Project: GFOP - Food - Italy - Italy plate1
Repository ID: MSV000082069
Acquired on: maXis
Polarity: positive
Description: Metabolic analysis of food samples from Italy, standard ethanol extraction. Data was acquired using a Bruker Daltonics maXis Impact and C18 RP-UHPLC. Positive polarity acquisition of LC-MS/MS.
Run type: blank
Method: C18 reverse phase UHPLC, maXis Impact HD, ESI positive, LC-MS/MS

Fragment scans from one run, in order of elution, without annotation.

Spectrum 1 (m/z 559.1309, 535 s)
short, ≤ 8 %: m/z 358.0717; 224.0633; 225.0563; 301.0593; 373.0978
medium, 8–33 %: m/z 357.0644; 223.0643
tall, > 33 %: m/z 559.1313

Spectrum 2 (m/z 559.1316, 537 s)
short, ≤ 8 %: m/z 357.0715; 301.0580; 356.0725; 287.0114; 300.0573; 223.0631; 227.0367; 302.0593; 355.0713; 358.0669; 226.0433; 224.0675
medium, 8–33 %: m/z 225.0587
tall, > 33 %: m/z 559.1300

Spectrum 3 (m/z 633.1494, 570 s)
short, ≤ 8 %: m/z 224.0618; 356.0738; 299.0640; 300.0553; 301.0558; 285.0105; 373.0948; 358.0725; 225.0470; 286.0069; 287.0065; 227.0442; 361.0221; 302.0542
medium, 8–33 %: m/z 357.0683; 355.0719; 223.0663
tall, > 33 %: m/z 633.1497

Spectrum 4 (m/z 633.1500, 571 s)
short, ≤ 8 %: m/z 299.0629; 287.0067; 223.0645; 225.0588; 361.0254; 285.0114; 227.0394; 358.0696; 300.0650; 73.0463; 360.0291; 286.0098; 267.9959
medium, 8–33 %: m/z 357.0667; 355.0714; 356.0676; 301.0603
tall, > 33 %: m/z 633.1506

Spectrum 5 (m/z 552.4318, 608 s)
short, ≤ 8 %: m/z 280.2632; 205.1517; 296.2179; 388.3097; 283.2837; 459.3541; 206.1543; 159.1130
medium, 8–33 %: m/z 296.2563; 282.2780
tall, > 33 %: m/z 550.6311

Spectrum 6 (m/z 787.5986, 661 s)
short, ≤ 8 %: m/z 125.0765
medium, 8–33 %: m/z 184.0731
tall, > 33 %: m/z 787.5986

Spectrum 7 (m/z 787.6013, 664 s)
short, ≤ 8 %: m/z 124.0849
medium, 8–33 %: m/z 184.0724
tall, > 33 %: m/z 787.5999

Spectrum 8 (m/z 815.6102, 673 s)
short, ≤ 8 %: m/z 184.0745; 655.5368; 813.6329; 253.1104
tall, > 33 %: m/z 815.6076; 134.9807

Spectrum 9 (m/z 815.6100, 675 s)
short, ≤ 8 %: m/z 813.6386; 135.1180
tall, > 33 %: m/z 815.6086; 134.9807

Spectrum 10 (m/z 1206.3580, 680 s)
short, ≤ 8 %: m/z 1204.3883; 1203.4071; 265.2594; 283.2646; 481.3347
medium, 8–33 %: m/z 310.2813
tall, > 33 %: m/z 1206.3589; 309.2774

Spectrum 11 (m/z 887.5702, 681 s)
short, ≤ 8 %: m/z 532.2450; 548.2426; 611.2722; 560.2377; 590.2573; 550.2526
medium, 8–33 %: m/z 887.5672; 610.2754; 608.2657; 869.5565; 531.2395; 559.2303; 870.5631; 593.2637; 549.2479
tall, > 33 %: m/z 591.2606; 609.2692; 592.2621

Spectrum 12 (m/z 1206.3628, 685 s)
short, ≤ 8 %: m/z 1203.8739; 1204.3854; 1203.3771; 569.3953; 265.2513
medium, 8–33 %: m/z 310.2811
tall, > 33 %: m/z 1206.3544; 309.2805

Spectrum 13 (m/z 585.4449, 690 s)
short, ≤ 8 %: m/z 583.5822; 311.2881; 299.3125
medium, 8–33 %: m/z 582.5867; 529.3889; 298.3106
tall, > 33 %: m/z 585.4500

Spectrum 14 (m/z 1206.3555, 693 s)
short, ≤ 8 %: m/z 310.2815; 1203.8815; 1203.3835; 265.2464
tall, > 33 %: m/z 1206.3545; 309.2793

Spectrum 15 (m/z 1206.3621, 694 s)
short, ≤ 8 %: m/z 1203.3779; 1203.8691; 265.2529; 1204.3824; 613.4360; 569.4117
medium, 8–33 %: m/z 310.2802
tall, > 33 %: m/z 1206.3553; 309.2781

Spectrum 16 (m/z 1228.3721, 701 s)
short, ≤ 8 %: m/z 310.2831; 1225.8938; 1226.3922; 311.2960
tall, > 33 %: m/z 1228.3694; 309.2788

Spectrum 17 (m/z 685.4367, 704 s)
tall, > 33 %: m/z 685.4368

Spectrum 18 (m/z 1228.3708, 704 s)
short, ≤ 8 %: m/z 310.2825; 1226.3951; 1225.3878; 265.2551; 1225.8882
medium, 8–33 %: m/z 309.2772
tall, > 33 %: m/z 1228.3718

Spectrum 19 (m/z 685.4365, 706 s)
tall, > 33 %: m/z 685.4362

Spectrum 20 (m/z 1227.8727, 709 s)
short, ≤ 8 %: m/z 1225.8733; 1225.3870; 311.2842
medium, 8–33 %: m/z 310.2819
tall, > 33 %: m/z 1227.8707; 309.2787

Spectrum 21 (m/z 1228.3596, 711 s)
short, ≤ 8 %: m/z 1226.3922; 1225.8909; 265.2567; 569.4018; 353.3012; 1226.8575
medium, 8–33 %: m/z 310.2810
tall, > 33 %: m/z 1228.3699; 309.2789

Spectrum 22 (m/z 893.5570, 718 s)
short, ≤ 8 %: m/z 614.2517; 583.2289; 617.2687; 539.1663
medium, 8–33 %: m/z 615.2576; 616.2620; 541.2455
tall, > 33 %: m/z 539.2430; 893.5574; 540.2454

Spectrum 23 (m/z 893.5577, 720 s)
short, ≤ 8 %: m/z 541.2502; 583.2302; 614.2500; 584.2358
medium, 8–33 %: m/z 615.2574; 616.2602
tall, > 33 %: m/z 539.2412; 893.5564; 540.2443

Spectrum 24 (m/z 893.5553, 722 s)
short, ≤ 8 %: m/z 541.2470; 583.2309; 614.2499; 617.2631
medium, 8–33 %: m/z 615.2573; 616.2603
tall, > 33 %: m/z 539.2417; 540.2448; 893.5547

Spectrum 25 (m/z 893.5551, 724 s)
short, ≤ 8 %: m/z 541.2475; 583.2317; 614.2509; 617.2620
medium, 8–33 %: m/z 893.5566; 615.2584; 616.2621
tall, > 33 %: m/z 539.2423; 540.2454

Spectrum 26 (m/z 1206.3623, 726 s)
short, ≤ 8 %: m/z 310.2834; 1203.8782; 1203.3760; 1204.3796; 265.2530; 307.2640; 283.2648; 353.3091
medium, 8–33 %: m/z 309.2788
tall, > 33 %: m/z 1206.3591

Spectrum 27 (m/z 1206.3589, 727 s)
short, ≤ 8 %: m/z 310.2816; 1204.3794; 1203.8730; 1203.3684; 265.2572; 109.1009
medium, 8–33 %: m/z 309.2793
tall, > 33 %: m/z 1206.3585

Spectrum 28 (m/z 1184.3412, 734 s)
short, ≤ 8 %: m/z 310.2813; 1181.3773; 1180.3386; 1181.8480; 1182.3602
medium, 8–33 %: m/z 309.2800; 1180.8481
tall, > 33 %: m/z 1184.3433

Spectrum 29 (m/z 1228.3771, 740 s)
short, ≤ 8 %: m/z 310.2839; 1225.8854; 1226.3800; 1225.3915; 265.2528; 311.2868; 569.4054; 525.3759; 266.2519; 1226.8523
medium, 8–33 %: m/z 309.2791
tall, > 33 %: m/z 1228.3712

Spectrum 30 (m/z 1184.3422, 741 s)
short, ≤ 8 %: m/z 1181.3601; 1180.8453; 1180.3434; 310.2791; 1182.3262; 1181.8788; 1181.8312; 265.2514; 283.2635
medium, 8–33 %: m/z 309.2792
tall, > 33 %: m/z 1184.3417

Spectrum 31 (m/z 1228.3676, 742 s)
short, ≤ 8 %: m/z 310.2844; 1225.8879; 265.2530; 311.2791; 1226.3856; 353.2991; 1225.3956; 701.4843
medium, 8–33 %: m/z 309.2787
tall, > 33 %: m/z 1228.3698

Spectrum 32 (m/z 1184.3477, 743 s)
short, ≤ 8 %: m/z 1180.8473; 1180.3320; 1181.3412; 1181.8289; 1182.3687; 265.2559
medium, 8–33 %: m/z 309.2774
tall, > 33 %: m/z 1184.3422

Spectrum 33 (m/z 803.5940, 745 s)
short, ≤ 8 %: m/z 801.6559; 188.0402; 785.5827
medium, 8–33 %: m/z 640.5485; 641.5624
tall, > 33 %: m/z 803.5949; 639.5480; 187.0351

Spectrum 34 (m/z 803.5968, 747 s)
short, ≤ 8 %: m/z 801.6427
medium, 8–33 %: m/z 188.0398; 641.5530
tall, > 33 %: m/z 639.5466; 803.5946; 187.0356; 640.5522

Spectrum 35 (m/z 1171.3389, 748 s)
short, ≤ 8 %: m/z 310.2858; 1168.8622; 1169.3457; 265.2539
medium, 8–33 %: m/z 309.2774
tall, > 33 %: m/z 1171.3358

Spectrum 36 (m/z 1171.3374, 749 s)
short, ≤ 8 %: m/z 283.2632
medium, 8–33 %: m/z 309.2758
tall, > 33 %: m/z 1171.3398

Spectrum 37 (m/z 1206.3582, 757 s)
short, ≤ 8 %: m/z 310.2827; 1203.8827; 1204.3765; 265.2523; 789.5431; 1171.3217; 1203.3844; 311.2806; 1171.8444; 657.4573; 247.2420; 569.3962
medium, 8–33 %: m/z 309.2787
tall, > 33 %: m/z 1206.3582

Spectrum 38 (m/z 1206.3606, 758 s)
short, ≤ 8 %: m/z 310.2837; 1203.3746; 1203.8770; 1204.3872; 265.2547; 311.2885; 247.2487; 353.3036; 283.2690; 525.3781
medium, 8–33 %: m/z 309.2778
tall, > 33 %: m/z 1206.3577

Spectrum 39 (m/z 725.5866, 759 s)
short, ≤ 8 %: m/z 319.2148
medium, 8–33 %: m/z 685.4409; 686.4374; 318.2124
tall, > 33 %: m/z 725.5867; 317.2078

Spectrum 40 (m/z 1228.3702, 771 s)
short, ≤ 8 %: m/z 310.2837; 1225.9058; 1226.3816; 1225.4073; 265.2513; 311.2922; 702.4812; 613.4301; 1226.2965
medium, 8–33 %: m/z 309.2779
tall, > 33 %: m/z 1228.3713

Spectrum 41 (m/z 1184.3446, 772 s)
short, ≤ 8 %: m/z 1181.3513; 310.2832; 1181.8634; 1182.3586; 1180.3505
medium, 8–33 %: m/z 309.2793; 1180.8452
tall, > 33 %: m/z 1184.3436

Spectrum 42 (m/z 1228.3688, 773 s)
short, ≤ 8 %: m/z 310.2806; 1226.4044; 1225.8845; 1225.3961; 265.2540; 1226.8549; 613.4382; 1193.3538
medium, 8–33 %: m/z 309.2787
tall, > 33 %: m/z 1228.3706

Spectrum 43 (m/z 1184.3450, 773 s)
short, ≤ 8 %: m/z 1180.8413; 1181.3527; 1180.3453; 265.2485; 310.2814; 1181.8480; 1179.8539; 283.2601
medium, 8–33 %: m/z 309.2783
tall, > 33 %: m/z 1184.3453
